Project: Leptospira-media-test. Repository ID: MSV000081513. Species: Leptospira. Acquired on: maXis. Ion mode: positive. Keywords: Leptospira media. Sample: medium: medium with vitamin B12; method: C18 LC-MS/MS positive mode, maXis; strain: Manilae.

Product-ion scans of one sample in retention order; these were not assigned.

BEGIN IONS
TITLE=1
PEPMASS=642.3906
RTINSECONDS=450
89.0605 14
133.0851 12
177.1083 4
239.2375 4
283.1712 4
283.2627 66
284.2316 4
284.2635 11
309.2822 9
349.1846 4
538.2837 5
637.3586 4
639.3731 19
639.8760 7
640.8677 4
642.3879 100
END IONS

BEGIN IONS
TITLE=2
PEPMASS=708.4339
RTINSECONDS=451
87.0431 2
89.0574 5
111.0437 3
133.0849 9
134.0900 3
177.1135 4
239.2329 2
283.2627 50
284.2679 10
305.1503 2
309.2777 3
311.2997 2
393.2082 3
437.2415 2
481.2602 2
482.2659 2
683.4022 2
705.4147 16
705.9188 15
706.4188 6
706.9204 3
708.4274 100
END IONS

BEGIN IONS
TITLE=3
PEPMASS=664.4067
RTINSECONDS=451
89.0602 7
133.0855 9
155.0697 2
177.1086 2
251.0808 2
283.2631 45
284.2690 12
309.2293 2
309.2738 5
339.2896 4
349.1807 3
375.1987 2
525.2838 2
622.0273 6
641.7030 2
661.3943 19
661.8922 6
662.3991 7
662.7244 3
662.9027 2
664.4011 100
END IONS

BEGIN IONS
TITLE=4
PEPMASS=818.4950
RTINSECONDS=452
89.0593 2
133.0838 6
137.0627 2
177.1133 3
283.2637 45
284.2674 9
305.1596 2
309.2807 3
311.2953 2
375.1985 3
437.2420 3
481.2723 2
730.4355 2
752.4491 2
752.9565 2
774.4695 2
787.9721 2
815.4810 7
815.9818 12
816.4896 4
816.9822 2
818.4919 100
END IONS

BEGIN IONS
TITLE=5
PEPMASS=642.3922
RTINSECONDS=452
87.0459 4
89.0609 9
133.0863 12
177.1110 3
243.1191 3
283.2634 65
284.2685 14
287.1482 5
309.2792 10
331.1727 4
343.2217 3
617.3679 3
639.3819 25
639.8782 10
640.3788 9
640.8782 3
642.3893 100
END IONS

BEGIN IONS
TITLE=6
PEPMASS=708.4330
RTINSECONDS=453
89.0608 4
133.0859 9
155.0678 1
175.1002 1
177.1069 2
239.1483 1
239.2338 2
243.1197 1
255.2326 2
283.1747 1
283.2632 53
284.2685 10
291.2384 1
309.2782 3
393.2099 1
437.2354 2
481.2590 2
705.4161 18
705.9211 13
706.4164 5
706.9167 2
708.4263 100
END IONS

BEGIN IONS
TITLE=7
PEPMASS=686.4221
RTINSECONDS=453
89.0595 4
133.0856 12
155.0710 2
177.1117 5
199.0973 2
217.1035 2
239.1548 2
239.2362 2
243.1227 3
283.2633 54
284.2682 11
287.1512 2
309.2766 6
331.1733 2
393.2114 2
437.2369 3
555.3085 2
683.4031 12
683.9079 13
684.4028 8
684.9001 3
686.4138 100
END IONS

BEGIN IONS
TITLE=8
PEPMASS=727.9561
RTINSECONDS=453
87.0440 3
133.0868 11
177.1123 7
199.0972 3
239.1510 3
239.2379 5
255.2306 5
269.1380 3
283.2635 100
284.2674 19
287.1422 4
309.2765 4
327.2104 3
331.1801 3
393.2144 3
419.2302 3
437.2408 3
525.2889 4
664.4009 5
687.4131 4
709.4078 3
724.4265 3
END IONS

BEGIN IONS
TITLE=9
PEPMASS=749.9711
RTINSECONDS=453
87.0435 3
89.0594 11
131.0700 4
133.0853 21
155.0698 3
177.1124 12
199.0949 3
239.2282 3
283.2105 5
283.2638 100
284.2685 22
305.1558 3
309.2797 5
311.2973 3
349.1802 3
375.2040 5
437.2342 3
514.1940 3
525.2968 4
721.4317 4
727.4295 3
END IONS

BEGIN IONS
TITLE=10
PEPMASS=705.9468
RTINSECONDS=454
89.0598 6
131.0713 2
133.0846 14
177.1117 12
283.2618 100
284.2682 16
291.2287 4
305.1615 2
309.2785 4
331.1718 4
393.2098 2
437.2327 3
481.2603 2
482.2648 2
END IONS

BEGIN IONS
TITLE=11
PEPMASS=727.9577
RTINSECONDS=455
89.0605 6
133.0845 16
177.1087 5
221.1395 3
239.2449 3
255.2328 3
283.2621 100
284.2657 14
285.2706 4
305.1562 3
309.2783 4
375.2043 2
393.2135 3
437.2362 4
481.2593 4
664.3922 3
705.9144 3
724.1030 2
END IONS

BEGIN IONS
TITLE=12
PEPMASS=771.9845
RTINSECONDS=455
89.0578 4
133.0859 35
177.1114 11
255.2320 5
256.2452 4
261.1322 4
283.2616 100
284.2686 13
309.2762 9
331.1759 5
349.1814 4
437.2320 5
463.2537 5
481.2613 6
619.8123 4
686.4196 5
708.9285 4
743.4440 5
END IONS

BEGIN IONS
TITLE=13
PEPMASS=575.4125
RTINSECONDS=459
89.0581 6
133.0845 4
243.1215 4
283.2634 12
573.3369 6
573.8452 3
575.4140 100
END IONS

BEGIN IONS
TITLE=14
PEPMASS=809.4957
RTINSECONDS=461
133.0871 13
243.1204 4
283.2653 6
309.2780 52
310.2843 11
311.2951 9
331.1736 4
806.4714 10
806.9782 13
807.4679 7
809.4888 100
END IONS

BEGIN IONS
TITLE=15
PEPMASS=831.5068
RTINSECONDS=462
89.0600 7
133.0894 10
177.1118 9
309.2780 60
310.2822 13
311.2924 6
828.4967 13
828.9913 18
829.4858 10
830.0004 5
831.5007 100
END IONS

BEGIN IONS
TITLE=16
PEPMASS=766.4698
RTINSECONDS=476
133.0854 8
311.2949 26
312.3036 7
763.4504 9
763.9528 7
764.4860 5
766.4666 100
END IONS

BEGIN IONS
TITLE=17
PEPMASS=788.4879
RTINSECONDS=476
133.0862 12
311.2952 29
312.2953 5
785.4734 7
785.9788 11
786.4860 6
788.4816 100
END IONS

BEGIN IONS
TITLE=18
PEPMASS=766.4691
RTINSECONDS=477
89.0612 4
133.0857 4
177.1092 4
311.2929 31
312.2978 8
756.0020 4
763.4570 7
763.9545 7
766.4679 100
END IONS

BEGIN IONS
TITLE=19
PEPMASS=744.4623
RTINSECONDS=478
133.0868 8
155.0714 5
311.2949 38
312.2957 10
423.2534 3
437.2351 3
635.4611 5
741.4403 7
741.9483 8
742.4385 4
744.4558 100
END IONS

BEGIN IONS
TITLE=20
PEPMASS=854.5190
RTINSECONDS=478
133.0858 14
177.1108 6
311.2945 49
312.2946 9
766.4904 5
851.5104 8
852.0205 10
854.5234 100
END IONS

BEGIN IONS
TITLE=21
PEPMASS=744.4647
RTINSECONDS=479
89.0603 8
133.0853 17
311.2935 100
312.3024 14
313.2995 6
375.2071 7
423.2491 7
437.2344 7
481.2620 6
635.4502 7
741.4478 20
741.9470 12
END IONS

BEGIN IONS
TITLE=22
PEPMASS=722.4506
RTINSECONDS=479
133.0861 7
177.1139 4
201.1108 4
311.2952 33
312.2983 7
719.4346 8
719.9371 8
720.9410 4
722.4418 100
END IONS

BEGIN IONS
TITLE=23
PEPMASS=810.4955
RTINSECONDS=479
89.0601 3
133.0877 8
311.2929 29
312.2970 8
393.2077 2
437.2353 3
481.2673 3
807.4905 5
807.9924 6
808.4894 3
808.9862 3
810.4951 100
END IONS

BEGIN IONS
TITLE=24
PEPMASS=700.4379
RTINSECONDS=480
133.0852 6
155.0740 4
311.2949 47
312.3030 12
697.4140 10
697.9263 5
698.4251 5
700.4275 100
END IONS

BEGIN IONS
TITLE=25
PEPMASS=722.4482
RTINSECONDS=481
89.0595 3
133.0870 8
177.1138 3
311.2936 42
312.2965 7
437.2440 3
719.4399 9
719.9389 8
720.4348 7
722.4416 100
END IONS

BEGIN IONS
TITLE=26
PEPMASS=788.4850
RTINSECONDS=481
89.0603 5
133.0856 7
177.1118 2
283.1715 2
287.1434 2
305.1447 2
311.2949 35
312.2980 8
331.1758 3
349.1860 2
375.2013 2
437.2401 2
525.2890 2
700.4318 2
785.4717 7
785.9716 5
786.4866 3
788.4830 100
END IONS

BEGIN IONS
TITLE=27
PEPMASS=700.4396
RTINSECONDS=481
177.1122 7
311.2955 43
312.2983 8
349.1889 3
437.2359 5
697.4202 10
697.9313 4
698.4142 4
700.4307 100
END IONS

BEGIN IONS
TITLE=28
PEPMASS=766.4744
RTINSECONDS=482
89.0607 4
111.0444 2
133.0843 7
137.0588 2
177.1105 2
311.2954 46
312.2970 11
313.3040 1
331.1727 1
437.2329 1
439.3448 1
481.2624 2
482.2663 2
679.5538 1
763.4537 7
763.9587 5
764.4563 2
766.4694 100
END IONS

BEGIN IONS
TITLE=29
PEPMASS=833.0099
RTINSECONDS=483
89.0602 6
133.0832 8
177.1102 6
261.1357 2
311.2943 61
312.2994 13
313.2993 2
481.2598 5
525.2894 3
722.4448 3
744.4571 5
745.4614 2
788.9846 2
808.0078 2
810.4865 3
829.5057 6
830.0073 5
830.5085 5
833.0095 100
END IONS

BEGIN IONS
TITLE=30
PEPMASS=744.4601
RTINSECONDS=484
89.0609 4
131.0733 2
133.0857 9
137.0544 1
155.0730 2
177.1110 3
243.1239 1
283.1744 1
311.2942 43
312.3009 10
313.2990 1
349.1779 2
437.2276 1
481.2636 2
700.4297 1
741.4482 5
741.9536 5
742.4462 4
742.9356 2
744.4563 100
END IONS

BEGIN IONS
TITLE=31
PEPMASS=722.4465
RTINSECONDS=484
89.0621 3
95.0511 1
133.0849 6
177.1116 4
311.2938 41
312.2974 9
313.3015 2
349.1926 2
393.2070 2
437.2361 2
525.2918 2
719.4307 8
719.9282 3
720.4266 3
722.4431 100
END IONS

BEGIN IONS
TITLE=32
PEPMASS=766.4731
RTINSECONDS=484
89.0589 2
133.0861 7
137.0596 2
177.1108 4
217.1040 1
267.2708 1
287.1462 2
305.1562 1
311.2950 44
312.3002 11
481.2633 3
525.2881 2
722.4428 2
722.9507 1
763.4618 6
763.9600 4
764.4602 3
764.9559 1
766.4683 100
END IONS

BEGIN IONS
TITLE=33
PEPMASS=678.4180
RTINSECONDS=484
89.0603 5
133.0855 14
177.1139 3
311.2953 45
312.2956 14
675.4061 6
675.9111 5
676.4167 6
678.4163 100
END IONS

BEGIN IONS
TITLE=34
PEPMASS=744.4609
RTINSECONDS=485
89.0600 3
131.0745 1
133.0857 10
137.0572 1
155.0695 2
177.1126 1
195.1165 1
199.0950 1
287.1543 1
311.2494 2
311.2948 41
312.2982 10
313.3024 1
349.1843 1
393.2035 1
437.2366 2
481.2620 2
741.4500 5
741.9490 6
742.4581 2
742.9443 2
744.4548 100
END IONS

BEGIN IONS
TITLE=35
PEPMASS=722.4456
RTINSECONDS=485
89.0597 5
95.0872 1
133.0860 11
134.0915 1
175.0974 1
177.1110 4
267.2627 2
287.1470 2
305.1616 1
311.2943 47
312.2994 12
331.1693 2
349.1893 2
393.2166 2
437.2359 2
439.3306 1
507.2818 1
719.4355 12
719.9342 8
720.4374 2
720.9303 2
722.4423 100
END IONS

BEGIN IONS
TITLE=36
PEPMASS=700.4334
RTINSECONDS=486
89.0600 3
133.0877 8
177.1107 2
178.1072 2
243.1237 2
297.2981 2
311.2944 35
312.2949 7
313.2994 2
375.2032 4
697.4202 9
697.9265 4
698.4381 4
700.4286 100
END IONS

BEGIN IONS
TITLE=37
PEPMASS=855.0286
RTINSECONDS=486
89.0588 8
133.0852 12
311.2950 68
312.2986 18
331.1758 3
375.2007 3
419.2266 3
525.2847 3
744.9644 3
766.9668 4
788.4840 5
788.9898 4
833.5043 4
851.5104 11
852.0098 10
852.5132 7
855.0219 100
END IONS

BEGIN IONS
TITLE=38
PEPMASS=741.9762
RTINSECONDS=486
89.0588 3
133.0852 16
177.1105 5
243.1194 5
261.1284 3
287.1497 3
311.2940 100
312.2982 22
393.2078 4
437.2354 3
463.2582 4
481.2595 3
656.9060 3
678.9161 4
END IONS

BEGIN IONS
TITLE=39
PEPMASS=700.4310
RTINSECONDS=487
89.0601 4
133.0844 7
177.1120 2
243.1207 1
287.1474 2
311.2939 43
312.2966 13
313.2959 2
331.1735 2
349.1891 1
437.2331 2
481.2658 2
697.4185 9
697.9200 5
698.4190 3
698.9265 2
700.4280 100
END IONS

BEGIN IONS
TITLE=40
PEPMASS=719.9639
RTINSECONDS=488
89.0595 6
133.0883 9
155.0732 3
177.1137 5
199.0981 3
243.1208 3
311.2476 3
311.2940 100
312.2983 23
331.1705 4
349.1818 2
393.2093 5
437.2344 2
481.2564 4
656.4036 3
697.3683 4
717.4722 13
END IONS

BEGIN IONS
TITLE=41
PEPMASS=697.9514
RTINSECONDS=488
87.0443 3
89.0599 3
131.0709 4
133.0857 12
155.0682 4
177.1101 5
199.0949 3
225.1074 3
239.1443 4
243.1211 3
261.1306 3
311.2414 4
311.2941 100
312.2970 12
481.2677 4
483.3670 3
END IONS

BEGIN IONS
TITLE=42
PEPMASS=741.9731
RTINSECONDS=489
89.0608 8
133.0863 17
134.0907 2
177.1097 4
243.1282 3
287.1450 5
311.2952 100
312.2973 22
331.1696 2
419.2238 3
437.2395 3
481.2571 2
678.4225 4
697.3657 3
719.4465 3
END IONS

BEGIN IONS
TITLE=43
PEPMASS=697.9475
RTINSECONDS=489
89.0603 9
131.0702 4
133.0877 8
177.1101 8
217.0986 3
267.2668 3
287.1439 4
311.2948 100
312.2976 18
313.3029 4
437.2357 4
656.4100 3
END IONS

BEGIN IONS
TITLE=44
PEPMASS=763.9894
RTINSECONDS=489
89.0584 3
133.0855 14
155.0737 2
177.1111 7
243.1183 3
305.1566 3
311.2943 100
312.2984 29
331.1748 2
375.2040 5
393.2101 2
437.2270 3
481.2536 4
678.4130 8
678.9322 3
700.4276 4
761.5054 11
END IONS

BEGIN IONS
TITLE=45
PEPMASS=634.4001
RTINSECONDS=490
133.0849 21
137.0595 12
177.1153 7
311.2942 100
312.3039 17
349.1784 8
631.3779 15
631.4423 10
631.8855 11
632.3809 8
632.4380 7
END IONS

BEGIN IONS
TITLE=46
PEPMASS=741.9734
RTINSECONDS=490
89.0620 7
133.0847 12
177.1149 5
243.1187 3
267.2693 3
287.1422 4
305.1565 3
311.2349 5
311.2942 100
312.2976 24
419.2259 4
571.4101 3
656.3948 3
678.9135 3
740.4197 3
END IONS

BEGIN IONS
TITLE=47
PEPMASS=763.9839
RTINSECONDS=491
89.0607 7
133.0873 9
177.1087 5
199.0959 4
311.2942 100
312.2978 14
313.3001 5
375.1969 4
678.4202 6
678.9246 5
700.9414 4
722.9462 4
761.5085 7
END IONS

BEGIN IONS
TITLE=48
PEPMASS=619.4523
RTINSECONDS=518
125.9911 3
287.9484 3
289.9433 5
291.9372 5
329.9575 3
331.9537 7
333.9467 3
351.9579 7
353.9577 6
393.9710 19
395.9634 4
413.9759 15
415.9757 11
416.9555 3
455.9882 15
457.9843 5
475.9933 18
477.9894 38
478.9895 4
540.0053 100
541.0087 10
558.0160 33
END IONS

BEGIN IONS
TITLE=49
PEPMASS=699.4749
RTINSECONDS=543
131.0868 3
201.1644 2
355.2994 9
356.3041 3
367.2972 3
384.3254 100
385.3303 26
401.3507 47
402.3524 11
447.2933 2
665.5978 43
666.6022 13
667.5996 3
699.4767 28
END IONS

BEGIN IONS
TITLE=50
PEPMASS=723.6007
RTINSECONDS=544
723.5999 100
END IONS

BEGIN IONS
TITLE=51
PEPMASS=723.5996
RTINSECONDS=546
723.4955 5
723.6000 100
END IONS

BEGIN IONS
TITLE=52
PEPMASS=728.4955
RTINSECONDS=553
725.8407 5
728.4982 100
END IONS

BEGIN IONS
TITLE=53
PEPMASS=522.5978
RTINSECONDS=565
522.4851 2
522.5973 100
END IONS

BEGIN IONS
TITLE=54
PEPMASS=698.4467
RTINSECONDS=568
87.0464 10
384.3263 15
385.3289 5
401.3564 11
665.6006 9
675.4481 7
698.4520 100
END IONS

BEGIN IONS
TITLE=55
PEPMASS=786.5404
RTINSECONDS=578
447.2940 5
786.5403 100
END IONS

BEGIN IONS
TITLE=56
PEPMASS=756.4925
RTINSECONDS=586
733.5021 5
756.4944 100
END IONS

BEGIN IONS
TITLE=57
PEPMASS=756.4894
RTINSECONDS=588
734.0092 4
756.4921 100
END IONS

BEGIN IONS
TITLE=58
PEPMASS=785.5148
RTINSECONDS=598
87.0445 8
591.3646 6
785.5148 100
END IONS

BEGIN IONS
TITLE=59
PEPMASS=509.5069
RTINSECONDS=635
226.2154 8
253.2616 14
254.2460 65
255.2521 9
271.2726 18
281.2987 7
282.2801 100
283.2849 25
299.3053 13
311.3139 6
354.8117 6
381.7978 6
END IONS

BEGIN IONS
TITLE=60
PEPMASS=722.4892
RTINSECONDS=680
383.1414 4
439.2053 10
440.2075 5
495.2665 61
496.2679 20
497.2725 4
551.2133 4
551.3279 100
552.3342 35
553.3442 7
607.3911 100
608.3029 3
608.3960 38
609.3989 9
663.3524 3
663.4540 80
664.4568 33
665.4594 9
685.2922 3
685.4373 63
686.4404 15
END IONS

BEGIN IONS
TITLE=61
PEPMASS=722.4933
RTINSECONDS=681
115.9618 7
439.2031 15
440.2073 5
495.2668 78
496.2746 29
551.3289 100
552.3286 37
553.3329 7
607.3892 99
608.3907 43
609.4012 9
663.4532 69
664.4587 32
665.4570 8
685.4337 73
686.4435 20
END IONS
